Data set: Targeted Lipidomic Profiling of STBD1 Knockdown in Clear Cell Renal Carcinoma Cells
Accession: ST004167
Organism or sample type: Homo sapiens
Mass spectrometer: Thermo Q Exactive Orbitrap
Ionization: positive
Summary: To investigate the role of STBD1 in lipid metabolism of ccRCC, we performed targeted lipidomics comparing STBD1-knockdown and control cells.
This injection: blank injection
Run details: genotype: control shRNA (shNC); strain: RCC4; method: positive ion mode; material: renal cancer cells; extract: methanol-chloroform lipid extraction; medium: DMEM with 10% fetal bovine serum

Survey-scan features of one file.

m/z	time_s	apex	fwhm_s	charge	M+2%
399.3470	1009	3.1e4	211	-	-
631.5657	1010	3.1e5	10	-	-
848.8069	1010	2.2e5	6	-	-
480.3085	1010	2.2e5	8	-	-
886.8219	1010	1.7e5	14	-	-
282.2791	1010	1.4e5	155	-	-
468.3899	1010	1.4e5	235	-	-
702.5413	1010	9.7e4	13	-	-
339.2892	1010	9.7e4	16	-	-
230.2478	1010	9.2e4	251	-	-
485.4678	1010	8.2e4	18	-	-
1000.9244	1010	8.1e4	13	-	-
284.2945	1010	7.9e4	19	-	-
766.5813	1010	7.7e4	248	-	-
439.3819	1010	7.7e4	16	-	-
242.1201	1010	7.3e4	11	-	-
279.1588	1010	7.1e4	30	-	-
285.2421	1010	6.4e4	30	-	-
377.3260	1010	5.8e4	61	-	-
488.3946	1010	5.6e4	19	-	-
277.2162	1010	5.5e4	235	-	-
263.2368	1010	5.2e4	227	-	-
359.3714	1010	5.1e4	11	-	-
396.4084	1010	5.1e4	24	-	-
974.9108	1012	4.4e5	6	1	-
938.8538	1012	4.0e5	8	-	-
939.8578	1012	3.9e5	8	1	-
313.2734	1012	3.8e5	30	-	-
925.7632	1012	3.8e5	6	1	-
874.7333	1012	3.4e5	5	-	-
383.3307	1012	2.6e5	51	-	-
822.7901	1012	2.1e5	6	-	-
549.5243	1012	1.8e5	6	-	-
502.3161	1012	1.8e5	16	1	-
522.5976	1012	1.5e5	124	-	-
384.3473	1012	1.4e5	243	-	-
488.3006	1012	9.6e4	14	-	-
1040.0687	1012	8.2e4	11	-	-
694.5379	1012	7.7e4	14	-	-
665.4602	1012	7.2e4	11	-	-
